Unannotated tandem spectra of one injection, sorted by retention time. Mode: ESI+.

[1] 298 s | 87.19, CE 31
- 55.14 (I=12)
- 69.07 (I=100)

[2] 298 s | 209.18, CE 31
- 194.13 (I=100)
- 195.20 (I=12)
- 209.15 (I=60)

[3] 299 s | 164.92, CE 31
- 132.07 (I=12)
- 132.97 (I=100)
- 133.96 (I=3)

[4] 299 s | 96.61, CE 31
- 55.16 (I=74)
- 69.14 (I=100)
- 79.20 (I=77)

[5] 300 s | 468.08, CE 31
- 237.23 (I=11)
- 251.16 (I=15)
- 265.23 (I=31)
- 293.12 (I=13)
- 323.13 (I=10)
- 335.11 (I=10)
- 342.90 (I=10)
- 369.27 (I=20)
- 381.35 (I=10)
- 393.36 (I=63)
- 395.93 (I=13)
- 399.49 (I=11)
- 405.16 (I=18)
- 406.26 (I=17)
- 407.78 (I=25)
- 411.35 (I=12)
- 421.37 (I=49)
- 422.31 (I=39)
- 423.23 (I=10)
- 424.84 (I=10)
- 435.36 (I=51)
- 439.07 (I=100)
- 444.64 (I=23)
- 448.04 (I=10)
- 449.43 (I=100)
- 450.85 (I=23)
- 461.21 (I=13)
- 462.16 (I=10)

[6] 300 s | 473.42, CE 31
- 313.14 (I=37)
- 330.15 (I=76)
- 331.25 (I=32)
- 347.18 (I=45)
- 373.56 (I=31)
- 383.09 (I=35)
- 387.34 (I=47)
- 388.16 (I=34)
- 399.32 (I=64)
- 400.41 (I=48)
- 409.17 (I=54)
- 416.32 (I=64)
- 417.25 (I=47)
- 418.46 (I=38)
- 427.06 (I=49)
- 429.22 (I=42)
- 435.79 (I=39)
- 439.59 (I=37)
- 440.41 (I=98)
- 441.17 (I=61)
- 442.13 (I=81)
- 442.91 (I=32)
- 444.16 (I=84)
- 445.97 (I=71)
- 454.17 (I=55)
- 455.20 (I=100)
- 456.40 (I=54)
- 458.28 (I=33)

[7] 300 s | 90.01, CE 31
- 61.48 (I=14)
- 62.13 (I=16)
- 72.13 (I=100)

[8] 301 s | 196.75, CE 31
- 95.13 (I=6)
- 109.18 (I=4)
- 112.24 (I=3)
- 123.21 (I=6)
- 125.11 (I=4)
- 135.13 (I=5)
- 137.15 (I=13)
- 141.11 (I=3)
- 150.09 (I=8)
- 151.12 (I=27)
- 152.25 (I=6)
- 153.07 (I=5)
- 154.05 (I=15)
- 161.19 (I=7)
- 163.95 (I=100)
- 165.10 (I=24)
- 167.09 (I=10)
- 168.12 (I=6)
- 169.18 (I=7)
- 178.11 (I=35)
- 179.10 (I=90)
- 180.22 (I=3)
- 181.94 (I=3)

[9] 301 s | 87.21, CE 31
- 55.09 (I=54)
- 57.13 (I=6)
- 69.09 (I=100)

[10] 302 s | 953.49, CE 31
- 589.45 (I=31)
- 598.15 (I=27)
- 611.19 (I=23)
- 695.03 (I=30)
- 765.69 (I=53)
- 776.14 (I=34)
- 778.15 (I=24)
- 823.82 (I=65)
- 824.44 (I=22)
- 853.98 (I=47)
- 862.64 (I=63)
- 864.58 (I=36)
- 873.71 (I=31)
- 885.57 (I=25)
- 899.37 (I=45)
- 909.52 (I=24)
- 910.71 (I=54)
- 919.39 (I=38)
- 920.16 (I=33)
- 920.76 (I=30)
- 924.59 (I=42)
- 925.61 (I=33)
- 926.41 (I=38)
- 933.60 (I=25)
- 934.66 (I=100)
- 935.55 (I=44)
- 951.88 (I=21)
- 953.46 (I=66)

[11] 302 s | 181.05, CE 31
- 132.31 (I=6)
- 133.16 (I=68)
- 134.13 (I=100)
- 135.11 (I=23)
- 149.10 (I=6)
- 162.07 (I=4)
- 163.14 (I=9)

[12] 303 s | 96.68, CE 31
- 55.13 (I=61)
- 69.10 (I=100)
- 79.18 (I=36)
- 96.91 (I=5)

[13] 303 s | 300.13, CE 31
- 169.09 (I=11)
- 183.15 (I=9)
- 189.19 (I=25)
- 199.07 (I=21)
- 207.17 (I=33)
- 225.14 (I=15)
- 226.31 (I=8)
- 227.28 (I=8)
- 239.16 (I=10)
- 240.20 (I=8)
- 243.03 (I=23)
- 245.18 (I=10)
- 253.22 (I=23)
- 254.14 (I=23)
- 255.22 (I=25)
- 256.91 (I=14)
- 263.19 (I=13)
- 267.08 (I=70)
- 268.28 (I=36)
- 269.16 (I=25)
- 271.23 (I=22)
- 272.16 (I=12)
- 273.12 (I=19)
- 281.14 (I=89)
- 282.27 (I=100)
- 283.20 (I=58)
- 285.20 (I=8)
- 300.34 (I=42)

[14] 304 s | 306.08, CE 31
- 144.93 (I=12)
- 213.18 (I=6)
- 216.54 (I=6)
- 221.15 (I=6)
- 228.88 (I=8)
- 230.96 (I=4)
- 233.11 (I=10)
- 245.04 (I=8)
- 247.04 (I=6)
- 248.35 (I=6)
- 251.06 (I=6)
- 259.08 (I=14)
- 259.93 (I=4)
- 260.96 (I=13)
- 262.16 (I=5)
- 263.22 (I=9)
- 271.22 (I=50)
- 273.08 (I=16)
- 274.48 (I=9)
- 275.19 (I=14)
- 276.90 (I=12)
- 279.05 (I=11)
- 287.11 (I=34)
- 288.39 (I=38)
- 289.02 (I=100)
- 290.30 (I=8)
- 293.17 (I=5)
- 306.31 (I=11)

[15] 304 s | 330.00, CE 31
- 295.13 (I=100)

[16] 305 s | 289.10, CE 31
- 118.25 (I=10)
- 144.15 (I=13)
- 145.06 (I=29)
- 216.97 (I=6)
- 226.18 (I=4)
- 233.28 (I=3)
- 242.03 (I=4)
- 243.03 (I=13)
- 244.16 (I=3)
- 245.28 (I=5)
- 253.23 (I=4)
- 256.05 (I=5)
- 257.01 (I=7)
- 257.97 (I=4)
- 259.20 (I=9)
- 260.51 (I=3)
- 261.20 (I=4)
- 270.21 (I=100)
- 271.16 (I=50)
- 272.01 (I=4)
- 273.82 (I=4)

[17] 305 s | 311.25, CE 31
- 124.20 (I=3)
- 137.09 (I=3)
- 177.19 (I=5)
- 178.03 (I=4)
- 184.97 (I=6)
- 189.19 (I=8)
- 208.70 (I=4)
- 213.93 (I=6)
- 224.32 (I=9)
- 235.25 (I=3)
- 236.01 (I=11)
- 264.07 (I=3)
- 266.19 (I=4)
- 267.18 (I=15)
- 269.14 (I=4)
- 278.78 (I=18)
- 281.14 (I=4)
- 281.88 (I=4)
- 283.72 (I=7)
- 285.07 (I=7)
- 290.94 (I=4)
- 291.76 (I=6)
- 292.62 (I=19)
- 293.30 (I=17)
- 294.39 (I=24)
- 296.85 (I=2)
- 301.93 (I=3)
- 311.29 (I=100)

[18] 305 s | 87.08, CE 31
- 55.09 (I=100)
- 57.19 (I=13)
- 69.07 (I=90)

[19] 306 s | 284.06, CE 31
- 251.12 (I=5)
- 265.11 (I=5)
- 267.15 (I=100)

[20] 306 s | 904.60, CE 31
- 309.51 (I=25)
- 396.60 (I=24)
- 401.12 (I=29)
- 457.08 (I=41)
- 508.30 (I=29)
- 545.37 (I=53)
- 574.32 (I=25)
- 577.59 (I=22)
- 697.40 (I=28)
- 755.15 (I=23)
- 759.34 (I=47)
- 813.84 (I=31)
- 836.23 (I=38)
- 842.40 (I=28)
- 843.74 (I=28)
- 857.75 (I=100)
- 862.05 (I=33)
- 868.67 (I=45)
- 869.43 (I=26)
- 871.56 (I=22)
- 878.95 (I=46)
- 879.81 (I=23)
- 881.77 (I=59)
- 885.36 (I=27)
- 886.38 (I=30)
- 887.67 (I=60)
- 888.68 (I=69)
- 904.28 (I=56)

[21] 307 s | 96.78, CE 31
- 55.08 (I=93)
- 67.23 (I=14)
- 68.31 (I=13)
- 69.21 (I=89)
- 79.21 (I=100)
- 87.29 (I=4)

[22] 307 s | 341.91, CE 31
- 323.22 (I=3)
- 325.02 (I=100)

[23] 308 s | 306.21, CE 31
- 145.04 (I=7)
- 216.70 (I=8)
- 288.87 (I=100)

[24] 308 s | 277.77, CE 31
- 113.13 (I=9)
- 171.11 (I=12)
- 199.24 (I=7)
- 201.16 (I=42)
- 202.17 (I=10)
- 204.10 (I=10)
- 207.19 (I=8)
- 214.94 (I=11)
- 218.15 (I=9)
- 219.14 (I=32)
- 220.17 (I=8)
- 221.16 (I=22)
- 231.03 (I=20)
- 232.13 (I=10)
- 233.11 (I=17)
- 234.42 (I=20)
- 235.21 (I=60)
- 236.22 (I=11)
- 241.13 (I=19)
- 242.22 (I=7)
- 244.98 (I=94)
- 246.00 (I=29)
- 246.98 (I=16)
- 249.11 (I=22)
- 259.12 (I=100)
- 260.17 (I=70)
- 261.21 (I=14)
- 262.85 (I=10)

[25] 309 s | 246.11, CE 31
- 84.12 (I=5)
- 113.09 (I=5)
- 156.17 (I=9)
- 157.20 (I=4)
- 171.05 (I=5)
- 174.23 (I=4)
- 175.16 (I=5)
- 185.06 (I=6)
- 187.19 (I=7)
- 191.21 (I=4)
- 192.17 (I=5)
- 199.09 (I=23)
- 200.07 (I=22)
- 201.14 (I=21)
- 202.27 (I=6)
- 203.01 (I=16)
- 213.00 (I=25)
- 214.07 (I=23)
- 215.00 (I=22)
- 217.10 (I=12)
- 227.11 (I=36)
- 228.21 (I=47)
- 229.10 (I=100)
- 230.30 (I=6)
- 231.02 (I=5)
- 232.01 (I=7)
- 237.51 (I=6)
- 246.15 (I=4)

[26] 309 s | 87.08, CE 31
- 55.09 (I=100)
- 57.16 (I=11)
- 69.17 (I=69)

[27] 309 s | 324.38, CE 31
- 100.13 (I=33)
- 113.13 (I=8)
- 128.14 (I=5)
- 207.23 (I=4)
- 220.24 (I=4)
- 221.23 (I=9)
- 235.25 (I=4)
- 239.32 (I=4)
- 243.23 (I=4)
- 244.27 (I=7)
- 245.27 (I=4)
- 250.24 (I=4)
- 258.26 (I=4)
- 259.30 (I=4)
- 261.25 (I=7)
- 262.26 (I=8)
- 277.25 (I=4)
- 280.31 (I=9)
- 286.36 (I=7)
- 287.27 (I=18)
- 288.31 (I=20)
- 304.28 (I=4)
- 305.33 (I=27)
- 306.30 (I=100)
- 307.29 (I=8)

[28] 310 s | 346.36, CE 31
- 121.07 (I=6)
- 123.14 (I=6)
- 202.86 (I=5)
- 207.21 (I=5)
- 210.99 (I=4)
- 233.10 (I=5)
- 253.03 (I=6)
- 257.20 (I=8)
- 259.14 (I=4)
- 260.63 (I=8)
- 282.28 (I=10)
- 297.12 (I=11)
- 299.21 (I=13)
- 300.22 (I=6)
- 301.09 (I=8)
- 303.20 (I=10)
- 311.11 (I=9)
- 313.16 (I=22)
- 314.09 (I=28)
- 315.03 (I=10)
- 317.12 (I=6)
- 319.17 (I=8)
- 327.31 (I=21)
- 328.38 (I=29)
- 329.25 (I=100)
- 331.13 (I=5)
- 337.13 (I=8)
- 344.61 (I=6)

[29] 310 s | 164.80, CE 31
- 117.95 (I=3)
- 132.04 (I=26)
- 132.96 (I=100)
- 133.97 (I=8)

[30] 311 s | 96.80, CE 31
- 55.19 (I=65)
- 67.19 (I=4)
- 69.14 (I=100)
- 79.08 (I=51)

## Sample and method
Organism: Rattus norvegicus
Instrument: Thermo Q Exactive Orbitrap
Material: brain tissue
Method: positive mode, reversed phase C18-PFP
Run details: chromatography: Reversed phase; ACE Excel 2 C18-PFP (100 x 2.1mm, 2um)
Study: Cocaine administration and withdrawal
